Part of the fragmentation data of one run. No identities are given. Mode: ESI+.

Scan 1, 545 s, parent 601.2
- 97.3|298
- 100.2|385
- 120.6|255
- 135.1|255
- 159.0|665
- 191.1|298
- 227.0|1000
- 297.7|255
- 329.2|615
- 330.2|397
- 330.3|335
- 347.2|280
- 430.9|261
- 531.4|261
- 537.3|342
- 581.3|280
- 590.4|385
- 597.9|261
- 598.4|273
- 599.4|422
- 599.5|366
- 601.5|354

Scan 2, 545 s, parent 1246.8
- 144.2|258
- 145.0|275
- 159.0|703
- 226.9|1000
- 228.0|258
- 249.5|264
- 274.7|258
- 328.9|291
- 329.2|615
- 362.9|374
- 395.0|247
- 397.2|308
- 430.9|500
- 465.2|714
- 494.8|286
- 500.9|308
- 545.2|302
- 566.9|352
- 593.5|264
- 673.2|253
- 705.5|258
- 929.3|253

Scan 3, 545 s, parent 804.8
- 90.8|195
- 104.1|200
- 139.1|242
- 158.3|214
- 159.0|279
- 181.9|209
- 226.9|963
- 284.8|205
- 317.2|205
- 329.2|1000
- 330.2|549
- 336.9|205
- 348.3|209
- 367.2|265
- 387.2|205
- 397.2|381
- 399.3|279
- 430.9|326
- 465.2|437
- 466.2|433
- 501.8|214
- 741.1|209

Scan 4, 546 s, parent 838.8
- 64.6|105
- 159.0|640
- 226.9|1000
- 228.9|105
- 294.9|119
- 324.6|136
- 329.2|383
- 330.2|244
- 330.3|134
- 359.2|121
- 361.2|136
- 362.9|309
- 364.9|116
- 430.9|183
- 433.2|112
- 465.2|132
- 497.2|119
- 539.8|130
- 573.9|136
- 676.0|121
- 737.5|110
- 813.2|112

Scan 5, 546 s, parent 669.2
- 62.8|281
- 68.3|293
- 159.0|835
- 190.8|262
- 191.2|305
- 226.9|890
- 228.0|342
- 247.2|348
- 253.2|335
- 271.2|281
- 311.3|445
- 329.2|1000
- 330.2|348
- 397.2|408
- 404.2|299
- 501.2|305
- 565.1|305
- 648.2|287
- 667.4|268
- 668.9|323
- 669.4|512
- 669.5|390

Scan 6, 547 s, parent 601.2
- 129.0|149
- 159.0|198
- 162.9|131
- 191.1|162
- 217.0|192
- 226.9|149
- 239.1|134
- 265.0|131
- 275.2|216
- 299.7|143
- 329.2|1000
- 330.2|156
- 330.3|262
- 349.2|131
- 417.4|137
- 541.3|219
- 579.0|143
- 582.5|198
- 599.4|226
- 600.8|168
- 601.3|137
- 601.5|201

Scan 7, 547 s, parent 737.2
- 58.6|227
- 99.1|278
- 108.6|298
- 124.9|232
- 135.1|273
- 203.9|242
- 219.1|288
- 226.6|273
- 227.0|919
- 248.7|273
- 329.2|1000
- 366.0|308
- 366.9|242
- 398.2|237
- 434.9|268
- 465.2|465
- 603.4|232
- 604.5|344
- 733.4|247
- 735.5|232
- 737.1|273
- 737.5|565

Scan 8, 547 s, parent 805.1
- 91.0|181
- 125.1|192
- 159.0|266
- 181.0|167
- 223.7|209
- 226.9|521
- 228.0|174
- 242.9|163
- 295.0|170
- 309.2|174
- 329.2|1000
- 330.2|546
- 353.0|177
- 357.8|170
- 430.9|163
- 464.6|206
- 465.2|670
- 593.3|181
- 635.5|163
- 737.1|177
- 741.4|167
- 803.1|167

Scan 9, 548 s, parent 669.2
- 69.1|152
- 108.8|143
- 124.6|152
- 135.0|134
- 159.0|535
- 179.2|125
- 193.2|128
- 209.1|152
- 227.0|273
- 329.2|1000
- 383.5|170
- 397.2|125
- 398.2|125
- 420.8|143
- 470.8|149
- 559.3|140
- 625.4|140
- 633.4|155
- 648.4|204
- 668.8|198
- 668.9|152
- 669.4|298

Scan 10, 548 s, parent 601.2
- 137.1|167
- 159.0|391
- 202.1|203
- 211.1|225
- 226.9|402
- 229.8|185
- 276.2|188
- 279.2|177
- 295.5|225
- 298.9|192
- 329.2|1000
- 329.3|181
- 330.2|181
- 331.3|228
- 362.9|174
- 498.0|196
- 532.5|167
- 542.9|174
- 599.4|188
- 599.5|290
- 599.5|377
- 601.5|196

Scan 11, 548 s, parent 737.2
- 159.0|476
- 162.9|229
- 177.2|210
- 202.2|165
- 215.0|210
- 226.9|536
- 230.9|172
- 246.9|217
- 329.2|1000
- 330.2|217
- 387.2|180
- 397.2|191
- 452.8|195
- 465.2|344
- 471.4|165
- 483.4|172
- 498.3|176
- 670.4|165
- 711.5|161
- 735.5|259
- 735.6|169
- 737.5|397

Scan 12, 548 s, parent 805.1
- 86.3|198
- 111.0|218
- 159.0|427
- 226.9|1000
- 246.8|194
- 329.2|851
- 330.2|371
- 333.7|165
- 362.9|306
- 366.9|194
- 383.9|206
- 397.2|226
- 398.1|165
- 398.2|226
- 455.2|165
- 456.8|190
- 465.2|480
- 466.2|290
- 546.9|173
- 627.1|165
- 629.5|177
- 695.7|202

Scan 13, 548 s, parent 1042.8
- 61.4|124
- 67.8|141
- 159.0|501
- 182.3|124
- 224.4|124
- 226.9|1000
- 229.0|122
- 265.1|124
- 329.2|158
- 330.2|158
- 330.3|185
- 362.9|387
- 371.2|141
- 397.2|122
- 430.9|314
- 465.2|158
- 466.2|124
- 498.9|161
- 525.5|124
- 533.2|122
- 703.5|224
- 945.1|156

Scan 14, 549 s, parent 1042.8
- 68.3|75
- 85.6|86
- 135.1|80
- 159.0|292
- 226.9|1000
- 227.0|83
- 273.1|76
- 294.9|115
- 327.1|84
- 329.2|145
- 345.3|78
- 362.9|393
- 379.9|78
- 397.2|92
- 430.9|505
- 465.2|183
- 471.7|83
- 498.9|239
- 566.9|91
- 602.2|80
- 669.2|121
- 703.5|88

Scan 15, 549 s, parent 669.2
- 63.9|246
- 68.2|218
- 70.5|218
- 159.0|611
- 205.4|275
- 219.1|218
- 227.0|834
- 239.0|232
- 259.5|289
- 270.9|208
- 284.8|232
- 301.2|246
- 329.2|1000
- 349.2|208
- 362.9|303
- 434.9|213
- 536.4|228
- 536.9|228
- 609.5|213
- 644.3|223
- 667.4|275
- 669.5|284

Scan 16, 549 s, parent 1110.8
- 89.2|83
- 129.0|80
- 193.7|93
- 227.0|1000
- 235.1|93
- 284.9|87
- 295.1|91
- 329.2|142
- 362.9|271
- 430.9|288
- 431.0|156
- 431.9|144
- 450.2|102
- 465.2|95
- 498.9|218
- 509.4|82
- 549.3|80
- 566.9|290
- 568.9|83
- 631.1|91
- 634.8|101
- 634.9|123

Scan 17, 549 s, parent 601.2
- 58.3|201
- 116.6|143
- 159.0|599
- 160.0|160
- 163.2|167
- 206.5|139
- 227.0|1000
- 230.9|150
- 246.9|194
- 294.9|153
- 313.2|180
- 329.2|640
- 330.2|252
- 333.3|177
- 395.2|143
- 397.2|146
- 445.3|139
- 507.3|143
- 513.5|245
- 521.3|139
- 601.5|170
- 601.6|208

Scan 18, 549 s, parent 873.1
- 109.2|219
- 129.0|263
- 152.5|210
- 159.0|434
- 159.0|205
- 227.0|1000
- 234.5|205
- 257.8|219
- 297.0|219
- 323.2|215
- 329.2|293
- 330.2|395
- 364.9|268
- 425.9|229
- 434.9|219
- 463.9|219
- 465.2|537
- 466.0|219
- 496.8|273
- 498.9|244
- 534.2|249
- 770.4|293

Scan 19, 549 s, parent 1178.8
- 58.1|155
- 109.0|151
- 226.9|1000
- 228.0|257
- 294.9|253
- 295.9|145
- 306.9|155
- 311.1|181
- 362.9|316
- 401.2|155
- 428.1|168
- 430.9|401
- 432.9|155
- 465.2|211
- 495.2|168
- 498.9|220
- 509.5|184
- 634.9|204
- 669.2|155
- 704.9|161
- 838.8|161
- 846.1|155

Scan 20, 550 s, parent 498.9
- 58.9|132
- 74.1|163
- 91.0|241
- 115.0|144
- 118.9|151
- 133.5|125
- 144.9|129
- 159.0|1000
- 160.0|138
- 162.9|724
- 164.0|154
- 184.9|129
- 201.1|132
- 227.0|667
- 230.9|248
- 294.9|132
- 298.9|129
- 371.2|147
- 388.9|147
- 496.3|198
- 496.5|132
- 497.3|157

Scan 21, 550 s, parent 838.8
- 67.0|55
- 80.7|69
- 94.7|65
- 99.4|72
- 159.0|604
- 197.0|58
- 199.0|55
- 226.9|1000
- 227.9|94
- 230.9|57
- 253.2|55
- 294.9|140
- 296.9|52
- 301.2|52
- 362.9|485
- 378.9|57
- 383.9|56
- 420.2|53
- 430.9|216
- 433.9|53
- 471.3|53
- 498.9|78

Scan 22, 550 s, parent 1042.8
- 159.0|419
- 226.9|1000
- 228.0|92
- 256.0|92
- 293.5|74
- 294.9|155
- 329.2|121
- 362.9|241
- 363.9|112
- 430.9|531
- 450.9|77
- 465.2|74
- 498.9|172
- 566.9|101
- 634.9|109
- 635.2|92
- 674.5|77
- 702.9|89
- 704.8|75
- 726.5|112
- 922.8|81
- 995.4|80

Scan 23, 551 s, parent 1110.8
- 159.0|168
- 197.1|90
- 227.0|1000
- 229.0|96
- 229.7|90
- 362.9|186
- 398.2|88
- 430.9|374
- 431.9|92
- 442.2|92
- 446.9|92
- 465.2|88
- 466.2|92
- 498.9|155
- 500.9|90
- 566.9|260
- 567.9|143
- 601.2|135
- 669.2|98
- 702.8|149
- 763.4|90
- 976.5|102

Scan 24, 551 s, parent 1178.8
- 98.8|173
- 133.9|218
- 159.0|334
- 226.9|1000
- 294.9|169
- 340.4|165
- 362.9|444
- 363.9|241
- 374.7|165
- 426.9|169
- 430.9|267
- 465.2|180
- 498.9|353
- 515.3|188
- 566.9|173
- 567.0|199
- 634.9|271
- 634.9|241
- 704.4|195
- 770.9|199
- 922.8|203
- 1046.7|180

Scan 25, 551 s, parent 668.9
- 103.0|164
- 106.9|170
- 106.9|158
- 123.0|135
- 159.0|236
- 162.9|213
- 164.0|141
- 174.9|133
- 211.1|124
- 221.8|127
- 227.0|1000
- 228.0|141
- 291.1|147
- 311.3|127
- 329.2|429
- 362.9|161
- 363.0|135
- 406.9|127
- 430.9|133
- 491.1|130
- 637.4|127
- 657.4|124

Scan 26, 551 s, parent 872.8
- 123.0|295
- 159.0|443
- 163.1|335
- 227.0|1000
- 228.0|295
- 244.9|289
- 283.0|409
- 294.9|577
- 302.9|309
- 329.2|396
- 330.3|335
- 397.2|289
- 430.9|483
- 465.2|517
- 503.3|315
- 569.3|282
- 592.8|282
- 602.8|349
- 735.2|322
- 808.6|376
- 869.5|356
- 870.0|329

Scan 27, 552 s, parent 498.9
- 91.0|153
- 92.2|189
- 127.9|142
- 135.1|193
- 159.0|1000
- 159.1|138
- 162.9|327
- 188.3|135
- 213.1|135
- 221.1|185
- 227.0|280
- 252.9|160
- 278.1|149
- 280.2|153
- 281.0|146
- 297.1|135
- 362.9|160
- 365.2|146
- 368.8|131
- 457.9|138
- 497.2|167
- 497.2|160

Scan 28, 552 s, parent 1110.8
- 166.5|271
- 220.2|185
- 227.0|1000
- 242.9|153
- 294.9|214
- 294.9|185
- 362.9|388
- 363.0|459
- 364.9|189
- 411.2|146
- 430.5|153
- 430.9|334
- 431.9|206
- 465.2|171
- 498.9|238
- 549.4|224
- 566.9|292
- 582.9|164
- 634.9|285
- 636.5|153
- 732.8|157
- 774.8|149

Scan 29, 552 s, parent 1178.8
- 79.7|267
- 100.1|333
- 138.5|279
- 158.5|249
- 159.0|249
- 227.0|806
- 241.0|291
- 329.2|273
- 362.9|1000
- 430.9|297
- 431.9|273
- 502.9|267
- 526.4|255
- 566.9|552
- 567.9|267
- 639.0|260
- 741.5|321
- 770.9|297
- 771.9|376
- 850.1|267
- 944.8|267
- 1089.7|291

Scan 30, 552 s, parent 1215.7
- 159.0|320
- 184.3|242
- 226.9|283
- 228.0|206
- 229.8|196
- 362.9|526
- 378.9|253
- 430.9|356
- 510.9|222
- 582.9|273
- 586.5|201
- 626.8|227
- 769.8|320
- 877.2|253
- 936.2|242
- 937.6|211
- 967.1|206
- 991.7|211
- 1135.6|206
- 1174.7|423
- 1215.7|1000
- 1215.7|211

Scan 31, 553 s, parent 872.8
- 151.1|240
- 159.0|202
- 183.1|223
- 226.9|1000
- 230.9|206
- 264.1|210
- 264.3|181
- 329.2|198
- 348.9|210
- 355.2|185
- 362.9|210
- 366.9|290
- 392.3|219
- 430.9|265
- 469.8|256
- 490.9|227
- 498.9|214
- 523.6|223
- 588.9|193
- 712.0|172
- 864.7|244
- 873.1|214

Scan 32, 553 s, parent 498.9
- 48.7|195
- 50.5|195
- 65.5|204
- 91.0|213
- 141.2|199
- 159.0|1000
- 162.9|244
- 163.0|167
- 164.9|163
- 203.9|181
- 226.9|552
- 230.9|308
- 232.0|163
- 242.9|163
- 250.9|172
- 308.1|181
- 366.9|362
- 390.9|244
- 402.9|244
- 496.3|181
- 496.8|249
- 497.4|222

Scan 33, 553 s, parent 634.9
- 82.5|96
- 90.8|98
- 91.0|87
- 99.9|121
- 158.4|117
- 159.0|484
- 178.1|89
- 205.1|91
- 227.0|1000
- 228.9|225
- 254.8|93
- 275.1|85
- 299.9|89
- 362.9|85
- 369.3|100
- 419.2|98
- 434.9|117
- 565.2|89
- 583.9|106
- 591.7|100
- 599.4|96
- 622.4|100

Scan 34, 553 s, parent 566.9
- 67.7|155
- 69.6|108
- 159.0|1000
- 162.9|136
- 181.1|108
- 227.0|809
- 227.0|111
- 230.9|125
- 237.1|122
- 283.3|108
- 298.9|111
- 323.2|116
- 362.9|111
- 366.9|108
- 388.9|147
- 429.2|136
- 462.2|114
- 498.8|122
- 546.7|136
- 547.6|155
- 550.8|119
- 565.3|158

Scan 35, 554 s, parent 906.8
- 135.7|130
- 141.0|108
- 159.0|214
- 227.0|1000
- 228.0|214
- 239.1|120
- 266.3|108
- 273.1|106
- 294.9|166
- 314.1|125
- 330.2|120
- 362.9|212
- 430.9|308
- 432.0|108
- 465.2|128
- 517.5|96
- 561.3|108
- 708.8|99
- 729.7|99
- 729.8|106
- 762.7|101
- 907.0|118

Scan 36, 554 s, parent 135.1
- 106.1|487
- 107.1|297
- 121.1|1000

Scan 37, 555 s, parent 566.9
- 45.6|138
- 64.1|122
- 159.0|1000
- 184.9|124
- 226.6|103
- 227.0|584
- 228.0|108
- 232.9|97
- 278.1|143
- 288.9|122
- 299.9|124
- 400.8|124
- 413.2|100
- 420.8|100
- 432.2|105
- 503.7|116
- 509.2|143
- 534.3|105
- 536.6|127
- 542.6|132
- 543.9|119
- 565.1|103

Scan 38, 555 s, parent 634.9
- 159.0|618
- 162.9|134
- 188.0|128
- 210.2|144
- 227.0|1000
- 239.1|211
- 270.8|148
- 297.1|161
- 306.9|144
- 351.2|124
- 362.9|131
- 379.2|141
- 391.9|134
- 410.7|144
- 481.2|148
- 507.1|148
- 545.4|138
- 558.4|144
- 563.4|128
- 567.3|141
- 589.4|168
- 624.9|168

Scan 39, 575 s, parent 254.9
- 115.6|524
- 132.9|796
- 137.5|476
- 139.0|515
- 156.9|592
- 160.9|515
- 165.9|485
- 167.9|1000
- 180.7|476
- 182.9|476
- 198.0|534
- 198.9|641
- 203.9|660
- 204.0|495
- 205.0|505
- 213.9|534
- 214.6|524
- 216.9|573
- 228.9|670
- 229.9|515
- 234.9|495
- 244.9|524

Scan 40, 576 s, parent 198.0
- 100.0|343
- 107.0|256
- 114.7|302
- 116.2|279
- 117.9|285
- 118.0|291
- 118.5|314
- 121.0|1000
- 122.0|302
- 125.0|320
- 126.9|320
- 128.9|291
- 129.2|256
- 135.9|273
- 137.7|291
- 139.0|494
- 141.0|395
- 157.0|430
- 163.0|267
- 171.0|314
- 175.0|477
- 177.0|308

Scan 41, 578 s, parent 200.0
- 64.3|333
- 65.4|290
- 66.4|284
- 85.4|340
- 89.0|315
- 90.8|296
- 104.3|296
- 120.9|321
- 121.0|932
- 130.5|358
- 138.9|364
- 139.0|420
- 139.1|321
- 140.0|321
- 140.8|340
- 142.0|290
- 157.0|506
- 158.0|296
- 159.0|494
- 175.0|500
- 175.0|1000
- 177.0|537

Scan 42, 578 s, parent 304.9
- 65.3|338
- 112.1|262
- 157.4|290
- 157.9|324
- 175.9|262
- 178.9|283
- 208.9|276
- 209.9|276
- 209.9|303
- 214.9|262
- 215.9|372
- 227.9|469
- 228.9|331
- 237.9|310
- 239.1|290
- 239.9|262
- 245.9|662
- 248.9|310
- 255.9|324
- 261.9|269
- 263.9|1000
- 267.9|290

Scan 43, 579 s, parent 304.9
- 172.0|286
- 173.9|220
- 173.9|242
- 180.4|269
- 192.9|258
- 202.1|313
- 216.9|368
- 220.9|225
- 224.9|236
- 227.9|456
- 228.9|214
- 229.9|247
- 237.0|214
- 237.9|258
- 245.9|1000
- 257.2|209
- 268.9|275
- 272.3|209
- 273.9|220
- 281.9|214
- 292.9|247
- 293.8|324

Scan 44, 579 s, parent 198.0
- 47.7|204
- 55.1|196
- 80.9|196
- 107.0|192
- 121.0|1000
- 122.0|272
- 122.6|196
- 125.5|217
- 128.9|183
- 137.0|238
- 139.0|575
- 139.9|208
- 157.0|459
- 159.0|366
- 160.0|196
- 160.9|192
- 167.0|226
- 175.0|430
- 177.0|357
- 186.9|200
- 194.0|187
- 198.0|238

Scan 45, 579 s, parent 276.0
- 76.5|265
- 132.9|502
- 138.8|302
- 149.9|233
- 165.9|524
- 168.9|312
- 174.4|286
- 174.8|243
- 180.9|307
- 182.1|302
- 183.9|333
- 198.9|979
- 199.0|270
- 200.8|259
- 208.9|243
- 213.9|492
- 216.9|661
- 235.0|1000
- 236.9|228
- 253.0|439
- 259.9|265
- 273.9|238

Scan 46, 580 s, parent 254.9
- 56.8|287
- 91.6|299
- 96.9|287
- 98.0|293
- 105.8|311
- 110.5|323
- 140.9|317
- 165.9|287
- 167.9|395
- 182.9|377
- 185.9|341
- 196.5|293
- 198.9|772
- 200.4|335
- 200.9|413
- 201.4|299
- 208.4|377
- 216.9|569
- 217.4|293
- 222.0|293
- 231.4|353
- 234.9|1000

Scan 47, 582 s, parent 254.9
- 55.6|302
- 62.1|391
- 144.3|308
- 165.9|349
- 167.9|308
- 172.9|331
- 175.9|396
- 178.9|450
- 180.5|349
- 183.9|373
- 185.9|461
- 193.9|325
- 194.9|337
- 198.9|982
- 216.9|580
- 218.9|308
- 223.9|325
- 234.9|1000
- 237.9|302
- 238.9|325
- 239.9|314
- 253.0|396

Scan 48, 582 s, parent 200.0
- 108.0|237
- 114.0|316
- 117.9|268
- 118.9|253
- 121.0|1000
- 122.9|505
- 123.9|268
- 131.5|332
- 138.4|305
- 138.5|258
- 139.0|752
- 141.0|726
- 144.9|253
- 157.0|374
- 160.9|342
- 161.0|226
- 167.0|274
- 168.9|237
- 175.0|616
- 177.0|326
- 178.9|258
- 194.9|263

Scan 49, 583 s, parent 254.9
- 82.8|360
- 102.0|384
- 133.9|368
- 151.8|392
- 160.9|392
- 165.9|408
- 169.0|504
- 177.9|368
- 183.9|576
- 184.9|416
- 185.9|632
- 188.0|376
- 190.9|456
- 198.9|424
- 198.9|1000
- 203.9|408
- 206.9|456
- 209.0|376
- 216.9|376
- 230.9|368
- 234.9|760
- 249.9|440

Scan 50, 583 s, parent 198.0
- 74.8|154
- 117.5|202
- 119.7|157
- 121.0|330
- 121.9|176
- 124.8|169
- 129.0|154
- 136.9|198
- 139.0|700
- 141.0|187
- 143.1|172
- 143.5|172
- 152.1|206
- 157.0|1000
- 158.0|206
- 159.0|405
- 169.0|183
- 175.0|509
- 176.0|157
- 177.0|157
- 182.0|202
- 195.0|154

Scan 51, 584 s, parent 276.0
- 67.6|170
- 80.8|221
- 82.2|199
- 134.9|207
- 165.9|257
- 166.9|264
- 167.8|170
- 171.0|290
- 175.9|170
- 178.9|170
- 180.9|283
- 183.9|170
- 186.4|207
- 186.9|232
- 191.4|170
- 198.9|457
- 199.2|199
- 199.9|185
- 203.9|177
- 216.9|279
- 233.9|177
- 235.0|1000

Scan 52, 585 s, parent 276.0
- 55.4|182
- 91.0|178
- 116.9|283
- 149.9|238
- 153.1|206
- 162.9|185
- 167.9|185
- 168.9|203
- 180.9|350
- 183.7|185
- 183.9|301
- 185.9|332
- 195.9|192
- 198.9|531
- 199.9|287
- 201.9|217
- 216.9|374
- 217.9|262
- 229.9|182
- 234.9|1000
- 235.9|455
- 236.0|182

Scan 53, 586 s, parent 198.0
- 49.1|250
- 58.0|202
- 115.9|202
- 116.9|232
- 117.0|268
- 121.0|790
- 123.0|382
- 127.9|237
- 131.9|219
- 135.0|259
- 139.0|1000
- 141.0|351
- 144.5|219
- 156.3|197
- 157.0|575
- 158.0|215
- 159.0|320
- 175.0|653
- 175.0|259
- 177.0|460
- 193.0|197
- 195.0|224

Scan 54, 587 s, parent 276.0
- 60.2|283
- 116.9|294
- 147.9|278
- 163.9|310
- 178.9|283
- 180.9|267
- 183.9|545
- 185.9|364
- 192.9|278
- 198.4|278
- 198.9|1000
- 201.9|267
- 208.9|332
- 210.9|283
- 213.9|315
- 215.2|289
- 216.9|845
- 218.0|273
- 219.9|283
- 235.0|786
- 236.9|294
- 253.0|476

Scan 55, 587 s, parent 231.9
- 108.4|355
- 110.0|458
- 134.9|551
- 140.9|430
- 144.9|374
- 150.9|374
- 160.9|468
- 164.4|421
- 166.4|514
- 168.9|355
- 168.9|430
- 169.9|365
- 177.4|355
- 191.4|439
- 199.4|1000
- 199.9|393
- 200.2|430
- 200.4|477
- 203.2|346
- 207.5|374
- 214.0|542
- 216.9|374

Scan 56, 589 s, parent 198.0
- 49.0|237
- 52.7|224
- 82.5|249
- 98.0|228
- 102.0|220
- 116.9|237
- 121.0|324
- 122.9|623
- 126.9|208
- 139.0|1000
- 141.0|419
- 141.0|237
- 142.5|212
- 145.9|245
- 157.0|676
- 158.0|398
- 159.0|469
- 175.0|523
- 177.0|660
- 177.0|261
- 193.9|212
- 195.0|249

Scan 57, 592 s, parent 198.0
- 63.5|212
- 98.0|212
- 107.0|212
- 113.8|234
- 114.0|207
- 121.0|478
- 122.9|356
- 129.0|234
- 138.8|212
- 139.0|955
- 141.0|360
- 143.4|275
- 155.0|216
- 157.0|599
- 157.0|1000
- 159.0|324
- 167.0|225
- 174.5|221
- 175.0|644
- 177.0|239
- 178.0|225
- 193.0|225

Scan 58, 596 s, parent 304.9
- 116.1|218
- 173.7|191
- 207.4|209
- 210.9|236
- 225.8|195
- 225.9|200
- 226.1|214
- 226.9|223
- 227.9|563
- 227.9|200
- 232.9|191
- 237.9|336
- 239.9|255
- 242.9|291
- 245.9|423
- 247.9|236
- 253.4|232
- 253.9|236
- 263.9|1000
- 264.9|264
- 274.5|214
- 299.9|245

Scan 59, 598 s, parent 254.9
- 119.1|184
- 119.4|181
- 120.4|205
- 158.9|174
- 168.9|253
- 170.0|170
- 177.9|229
- 177.9|174
- 178.9|177
- 178.9|226
- 180.9|316
- 196.0|194
- 198.9|1000
- 200.9|205
- 207.4|181
- 208.4|177
- 212.9|167
- 213.9|267
- 216.9|184
- 234.9|597
- 239.9|215
- 248.9|201

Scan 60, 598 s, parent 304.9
- 91.9|346
- 181.1|339
- 185.9|362
- 190.9|346
- 200.9|346
- 201.8|433
- 202.9|354
- 209.9|693
- 215.9|441
- 227.9|764
- 227.9|339
- 228.9|362
- 237.9|567
- 238.9|339
- 245.9|1000
- 245.9|346
- 247.9|606
- 251.9|339
- 252.9|386
- 263.9|716
- 264.9|433
- 265.9|346

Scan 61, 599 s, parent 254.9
- 53.9|297
- 91.5|297
- 151.0|304
- 157.0|365
- 157.4|392
- 168.9|784
- 169.4|426
- 177.9|277
- 180.9|297
- 182.0|304
- 183.9|338
- 185.9|311
- 187.9|291
- 198.9|453
- 200.9|432
- 216.9|1000
- 218.9|311
- 234.9|953
- 235.9|500
- 237.0|324
- 237.0|487
- 254.9|297

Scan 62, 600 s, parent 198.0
- 53.2|225
- 57.3|230
- 70.9|212
- 85.9|257
- 96.1|284
- 103.9|212
- 107.0|207
- 107.1|266
- 115.5|225
- 121.0|1000
- 121.9|207
- 122.9|383
- 139.0|752
- 141.0|347
- 142.0|203
- 142.5|239
- 152.9|203
- 157.0|414
- 158.0|279
- 175.0|703
- 175.1|261
- 176.0|234

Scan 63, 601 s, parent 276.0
- 48.5|244
- 65.1|254
- 73.5|295
- 134.9|238
- 165.9|321
- 168.9|280
- 181.9|290
- 183.9|446
- 184.9|259
- 198.9|974
- 199.4|244
- 200.4|254
- 200.9|301
- 205.9|249
- 213.9|446
- 216.9|673
- 217.4|259
- 218.9|270
- 233.9|301
- 235.0|1000
- 236.0|295
- 253.0|570

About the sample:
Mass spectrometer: maXis
Run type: blank
Project: ICBG Stuffs Upload
Accession: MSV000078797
